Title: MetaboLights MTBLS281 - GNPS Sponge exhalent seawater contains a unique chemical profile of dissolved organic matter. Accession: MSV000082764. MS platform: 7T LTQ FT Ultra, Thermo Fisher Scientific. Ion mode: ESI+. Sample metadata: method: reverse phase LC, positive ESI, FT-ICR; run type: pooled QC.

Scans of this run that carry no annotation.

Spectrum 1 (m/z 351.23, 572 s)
vs (above 50% of base peak) | 333.1428
s (20-50%) | 334.1747
m (5-20%) | 262.2044	292.0867	304.9392	306.2358	307.0847	308.2155	315.2734	316.1400	319.1402	321.0990	341.9449
w (below 5%) | 152.1729	245.2262	271.2664	273.0866	278.0066	290.3325	291.1612	332.3410

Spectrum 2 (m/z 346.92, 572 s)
vs (above 50% of base peak) | 328.2057	329.0795
s (20-50%) | 300.0508	302.2373
m (5-20%) | 273.2350	284.8953	286.9198	298.9535	300.9928	303.2146	304.2687	305.2185	310.1506	311.0976	318.2453	319.2578	324.7415	330.1927
w (below 5%) | 196.2080	201.0623	205.0965	216.1326	218.1196	230.1742	247.2253	249.1569	259.1852	263.1013	274.0298	284.0660	286.1919	312.6644	337.6542	338.8738

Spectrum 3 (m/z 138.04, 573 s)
vs (above 50% of base peak) | 120.0689
s (20-50%) | 96.1097
m (5-20%) | 109.9935	120.8647
w (below 5%) | 95.0561	96.8921	121.8877

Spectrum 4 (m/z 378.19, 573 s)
vs (above 50% of base peak) | 360.1308
s (20-50%) | 361.1902
m (5-20%) | 332.1713	334.2018	359.2541
w (below 5%) | 288.1048	319.1610	342.2674	342.9825

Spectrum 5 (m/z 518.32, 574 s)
vs (above 50% of base peak) | 500.1253	501.0027
s (20-50%) | 473.1831
m (5-20%) | 349.2151	390.2771	436.4050	456.1742	464.4675	472.2814	482.0766	482.7354	487.1430	488.0383
w (below 5%) | 235.2560	251.3130	418.2004	426.7217	460.4919	474.1750	484.7380	490.3201	496.3108	501.7733

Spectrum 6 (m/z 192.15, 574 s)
vs (above 50% of base peak) | 150.0203	173.9752	176.9930
s (20-50%) | 123.8941	132.9691	135.9570	174.9461
m (5-20%) | 60.0088	69.9754	81.9027	105.1048	106.9139	109.9816	112.0193	122.0644	135.1627	145.8627	147.1089	148.1187	148.9427	151.0378	159.9986
w (below 5%) | 95.9092	107.9903	118.9244	155.9259	163.0724

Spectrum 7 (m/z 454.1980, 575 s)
vs (above 50% of base peak) | 392.1581
s (20-50%) | 334.1669	410.1475	436.1939
m (5-20%) | 220.1286	260.1704	262.1057	263.0384	276.1461	393.2046	411.1456	418.2667	435.2643	437.0759	444.7538
w (below 5%) | 216.2293	248.1196	288.2671	306.3414	312.0837	348.2383	356.2517	400.2624	417.3311	419.2945

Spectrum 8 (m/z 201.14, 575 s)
vs (above 50% of base peak) | 201.1376
s (20-50%) | 159.0513
m (5-20%) | 145.0530	146.0645	173.1294	183.1312
w (below 5%) | 122.9637	129.1172	155.0754	156.1168	159.9700	168.9722	171.0777	175.0678	181.0911	184.0344	185.1692	186.0569

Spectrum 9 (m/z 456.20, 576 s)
vs (above 50% of base peak) | 394.0642	412.2661	438.1465
s (20-50%) | 220.1568	334.1658	393.1437	395.1498	411.2064	437.1346	439.0365
m (5-20%) | 179.1969	220.9027	248.2558	260.1580	262.2318	263.1918	276.1199	305.0988	335.4059	392.1497	400.0953	400.9160	410.3033	413.2133	418.2988	419.1907	420.1615	421.0115	425.2765	447.7403
w (below 5%) | 261.1244	330.2950	367.0796	375.4393	424.1788	447.2241

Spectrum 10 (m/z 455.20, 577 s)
vs (above 50% of base peak) | 392.0937	394.1341	410.2842	437.0946
s (20-50%) | 220.1622	334.2042	393.2421	411.1022	418.1617	436.2644	438.1452
m (5-20%) | 221.1680	248.1249	260.2906	262.1253	263.1757	276.0974	288.2422	335.3118	348.1231	400.2384	400.9604	412.2300	419.1931
w (below 5%) | 194.1561	277.1204	287.1235	312.2416	350.1786	356.2589	367.9500	374.1740	391.0312	409.0919	420.1972	425.3066

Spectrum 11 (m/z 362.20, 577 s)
vs (above 50% of base peak) | 344.1135
s (20-50%) | 326.1366	343.2316	345.1636
m (5-20%) | 111.0087	169.1021	262.1106	298.0820	303.0107	316.1558	317.1679	330.2892	334.3076
w (below 5%) | 161.1632	188.0677	193.2198	206.1674	245.1541	249.1747	267.2380	276.0994	282.9420	286.1997	301.3549	302.3401	303.9875	310.0188	315.2855	318.1837	319.2480	327.2607	333.2391	352.8448

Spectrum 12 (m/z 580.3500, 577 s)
vs (above 50% of base peak) | 562.1461
s (20-50%) | 563.0732
m (5-20%) | 218.9762	267.3056	402.3842	481.0526	485.9849	498.9214	500.1899	509.0740	519.1256	521.0509	522.3520	526.3430	527.0558	534.1802	539.7382	544.0689	545.0121	546.2000	548.1108	552.0874	561.3909	571.2563
w (below 5%) | 172.9885	222.0098	315.2730	448.3350	454.2823	504.5368	513.2416	518.4877	529.7415	536.2736	538.7510	564.0372

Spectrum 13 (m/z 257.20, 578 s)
vs (above 50% of base peak) | 239.1010
s (20-50%) | 113.9865	198.1299	240.0486
m (5-20%) | 142.1263	211.1090	212.0377	213.1303	214.0462	229.0929	244.8792
w (below 5%) | 154.9226	159.0598	176.1325	197.0388	225.1458

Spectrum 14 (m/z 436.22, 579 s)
vs (above 50% of base peak) | 363.0680	418.0984
s (20-50%) | 417.1844	419.2103
m (5-20%) | 126.0804	168.0368	170.0855	315.1612	331.2503	360.3183	372.9972	375.1769	375.9720	390.1219	391.2546	392.1308	393.3045	400.1127	401.1945	404.2661	408.1768
w (below 5%) | 232.1397	319.1984	321.3556	330.1137	332.2057	335.2979	374.2844	389.1367	399.4667	424.4108	427.7574

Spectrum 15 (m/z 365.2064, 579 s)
vs (above 50% of base peak) | 321.1917	347.1089
s (20-50%) | 231.0582	281.0673	322.0405	346.2330	348.0809
m (5-20%) | 147.0556	187.0128	232.1888	260.1678	282.2737	285.2330	286.0894	303.2624	304.2301	306.1395	319.0038	320.1919	329.1308	330.1520	350.1367
w (below 5%) | 186.0026	213.2007	215.0537	225.2763	233.1527	263.1393	264.1776	266.0717	276.3267	277.2729	309.2297	311.1725	351.7594

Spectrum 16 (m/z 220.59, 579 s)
vs (above 50% of base peak) | 202.0657	203.1077
s (20-50%) | 178.1245
m (5-20%) | 118.9322	159.9247	161.9881	174.9788	176.1265	177.0308	179.0358	188.1606	192.0392
w (below 5%) | 161.0957	164.1497	174.1847	180.0826	186.9391	189.9406	204.9737	208.9354

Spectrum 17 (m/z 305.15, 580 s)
vs (above 50% of base peak) | 205.0833	287.1114
s (20-50%) | 275.1412	288.1379
m (5-20%) | 206.0185	217.2428	219.1369	246.2363	259.1771	260.2540	261.2803	263.1183	268.9352	285.9884
w (below 5%) | 233.2510	242.2925	244.1290	247.1922	276.2495	276.9305

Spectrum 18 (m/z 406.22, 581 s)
vs (above 50% of base peak) | 362.2656
s (20-50%) | 388.0896
m (5-20%) | 370.2846	389.0551
w (below 5%) | 326.2499	360.2267	377.9813

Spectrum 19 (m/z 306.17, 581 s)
vs (above 50% of base peak) | 288.1036
s (20-50%) | 205.1078	206.0518	242.1420	260.3148	287.1859	289.1942
m (5-20%) | 148.0748	192.2245	207.2523	232.1212	244.0984	245.1353	246.1471	247.1587	248.1245	261.0753	261.9696	263.2663	270.1945	275.1328	278.1019
w (below 5%) | 138.9915	149.1553	159.9710	178.9875	181.1969	195.9807	201.9779	218.2374	221.1505	226.0968	271.2756	274.0291	275.9324	298.0013

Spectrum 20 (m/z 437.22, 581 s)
vs (above 50% of base peak) | 419.2393
s (20-50%) | 311.1078	363.1127	376.2116	401.1699	418.2428	420.1187
m (5-20%) | 126.0110	169.9659	197.0477	238.1041	364.1793	373.0834	375.3161	391.2319	392.2867	393.1527	402.1155	404.8618	408.0692	415.4514	428.7985
w (below 5%) | 168.1140	288.0701	288.9781	292.0885	332.2845	334.7845	351.1570	365.2475	389.2976	394.3835	396.1151	400.1261	406.1366	407.3112

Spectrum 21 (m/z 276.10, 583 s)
vs (above 50% of base peak) | 258.0944
s (20-50%) | 230.2381
m (5-20%) | 205.1904	231.0504	232.1788	240.2116	259.2214
w (below 5%) | 176.1212	202.1535	207.1085	216.9954	224.7400	233.2214	234.2292	246.1868

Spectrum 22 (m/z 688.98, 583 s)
vs (above 50% of base peak) | 670.1279	670.9169
s (20-50%) | 642.1017
m (5-20%) | 414.3368	468.1828	512.1077	536.0475	570.9106	624.2202	635.1302	644.2662	644.9390	645.5430	646.9728	651.1738	652.1600	654.2533	656.4026	667.1030	671.5565	679.9702
w (below 5%) | 283.1830	336.1417	383.3132	386.9810	462.3025	475.2714	517.1624	549.5633	588.1590	616.3817	623.0984	629.1550	653.1535

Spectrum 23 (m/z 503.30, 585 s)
vs (above 50% of base peak) | 485.0140
s (20-50%) | 176.9646	459.2244	486.0716
m (5-20%) | 221.1268	265.0817	309.0952	327.3260	331.4084	397.2198	415.2801	418.2895	421.2164	443.0186	460.2952	466.9665	468.2862	473.1031	474.4945	484.3407	486.7758	494.2764
w (below 5%) | 199.9870	263.2036	292.1654	301.0413	353.2648	372.3425	376.0610	407.2340	423.4209	429.3000	457.1431	471.1917	471.8364	475.3133

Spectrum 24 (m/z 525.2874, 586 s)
vs (above 50% of base peak) | 507.0679
s (20-50%) | 481.3573	508.1559
m (5-20%) | 355.9347	395.1119	421.1650	490.3129
w (below 5%) | 331.3400	417.1519	489.2413	506.2620

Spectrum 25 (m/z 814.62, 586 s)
vs (above 50% of base peak) | 795.9747
m (5-20%) | 320.9824	436.3482	495.8005	552.5492	569.4140	624.4745	675.2654	677.0811	714.6353	737.8086	768.8399	770.4402	776.6120	777.9941	781.5945	782.2291	789.1119	794.1035	796.6614	797.3816	805.6965
w (below 5%) | 401.9944	571.5338	646.4202	651.2404	733.7781

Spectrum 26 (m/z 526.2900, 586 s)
vs (above 50% of base peak) | 508.1294	526.2832
s (20-50%) | 509.0136
m (5-20%) | 464.2936	482.3451	491.0382
w (below 5%) | 162.0534	238.2271	398.2310	424.7593	465.4023	466.2534	480.0616	483.2747	489.6620	490.2973	514.4972	516.9278

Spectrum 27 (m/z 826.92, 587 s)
vs (above 50% of base peak) | 808.5023
s (20-50%) | 764.3149	791.2804
m (5-20%) | 347.2104	476.1573	589.9073	625.0718	628.7039	631.5067	650.0358	651.7794	656.8549	690.4800	722.2808	726.3421	732.1258	744.4454	763.1507	780.1622	780.6945	782.1540	783.3592	790.1985	811.2036
w (below 5%) | 337.2746	409.9701	654.8903	765.2883	809.4655

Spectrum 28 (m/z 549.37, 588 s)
vs (above 50% of base peak) | 503.1702	504.2920
s (20-50%) | 531.1340
m (5-20%) | 415.1378	495.1207	506.3116	513.5843	532.1407
w (below 5%) | 177.0099	219.0601	221.8528	353.1131	397.2255	505.7172	512.7485	518.1660

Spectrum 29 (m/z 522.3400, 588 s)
vs (above 50% of base peak) | 504.2353	505.0803
m (5-20%) | 327.9494	435.1487	477.2690	478.2828	479.3586	486.0700	503.7167
w (below 5%) | 347.3681	431.7631	445.6903	451.4071	461.1510	464.2215	467.1733	476.2825	487.1141	495.3170

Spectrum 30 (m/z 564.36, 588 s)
vs (above 50% of base peak) | 546.1457	547.1046
s (20-50%) | 502.8121	503.3523	521.5230	529.1590
m (5-20%) | 201.2370	332.0529	427.1936	430.9150	432.1060	437.0241	451.1156	466.8375	474.2206	484.2417	520.2665	548.2234	555.2104
w (below 5%) | 218.1114	225.8889	263.2020	390.1850	408.3527	422.6997	436.4815	445.3984	446.7144	460.0384	500.5730	527.9461	537.0321

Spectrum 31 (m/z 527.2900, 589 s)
vs (above 50% of base peak) | 509.0302
s (20-50%) | 510.0366
m (5-20%) | 325.0444	345.1146	431.0928	466.1307	477.0006	481.3344	482.2120	482.9650	491.1215	495.2037	505.1103	508.1330	517.5946
w (below 5%) | 270.9926	307.1997	350.3005	363.1654	364.0845	384.3995	392.1740	415.1850	434.0887	450.4442	463.1376	465.3314	468.2895	473.2327	474.1107	483.5914	487.2596	518.4608

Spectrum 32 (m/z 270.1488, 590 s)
vs (above 50% of base peak) | 169.9627	252.1177
s (20-50%) | 210.0847	224.0909	234.1459
m (5-20%) | 133.9232	184.0430	196.0357	202.0417	208.0923	226.0826	242.0748	253.1068
w (below 5%) | 131.1685	132.0204	158.0311	188.0971	198.1212	212.1709

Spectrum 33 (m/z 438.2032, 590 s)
vs (above 50% of base peak) | 376.1933	420.1203
s (20-50%) | 218.1140	258.2201	332.1920	377.2120	394.1214	408.1568	409.2824	419.3276	421.0005
m (5-20%) | 199.2537	200.0953	230.0708	260.2856	285.3141	294.3494	333.3053	358.1615	360.0703	378.1478	391.1547	392.2126	393.2352	395.2639	402.2342	403.1722	406.2233	410.0571	429.2419
w (below 5%) | 222.1395	240.2890	289.2509	300.1387	317.1563	408.7190

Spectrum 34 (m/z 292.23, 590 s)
vs (above 50% of base peak) | 178.0775	274.1672
s (20-50%) | 204.1167
m (5-20%) | 187.1551	198.0966	230.1899	233.1258	248.1321	250.3093	257.1894	264.2505	275.0766
w (below 5%) | 111.1531	136.9609	148.0023	192.0845	205.2639	222.1939	232.1513	243.1855	246.2473	249.0736

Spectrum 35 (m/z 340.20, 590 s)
vs (above 50% of base peak) | 322.1126	323.0823
s (20-50%) | 295.0569
m (5-20%) | 205.0950	248.1496	280.1340	294.0452	298.2476	304.2063	331.0638
w (below 5%) | 191.1736	252.1614	272.0967	276.2238	278.1170

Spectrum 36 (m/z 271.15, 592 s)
vs (above 50% of base peak) | 253.1001
s (20-50%) | 171.0672
m (5-20%) | 170.0217	202.9901	210.0707	211.1447	225.1082	227.2243	235.1485
w (below 5%) | 175.0889	240.2229	241.1615	253.9971

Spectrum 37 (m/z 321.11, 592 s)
vs (above 50% of base peak) | 303.0664
s (20-50%) | 260.0017	261.1974	275.1059	304.0742
m (5-20%) | 137.0855	154.1430	247.0715	257.0671	258.1137	259.1807	277.1762	279.2245	285.1914	286.0056	289.0924	290.3130	293.1935	302.1861
w (below 5%) | 216.9907	243.0782	255.2240	276.1364	291.2456	298.1264

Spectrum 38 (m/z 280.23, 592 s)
vs (above 50% of base peak) | 262.1880
s (20-50%) | 166.0833
m (5-20%) | 152.0108	206.1008	216.0427	220.1363	227.1790	235.1865	244.1999	248.0088	263.2388
w (below 5%) | 107.1299	145.0812	150.0850	163.9129	218.2411	226.0535	245.1955	249.8765	252.1300	265.2448

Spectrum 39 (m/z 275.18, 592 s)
vs (above 50% of base peak) | 256.9856
s (20-50%) | 229.1622	257.9564
m (5-20%) | 187.9951	205.2002	213.0284	218.9543	221.0990	230.0973	231.0369	231.9905	247.1053	248.1410	256.2212	260.3021	266.7118
w (below 5%) | 167.1160	179.1161	217.0909	233.1372	234.1983	241.2205

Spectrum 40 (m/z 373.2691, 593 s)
vs (above 50% of base peak) | 188.0084
m (5-20%) | 138.0106	156.0521	328.3094	329.1764	337.0537	354.2997	355.1536	356.2574
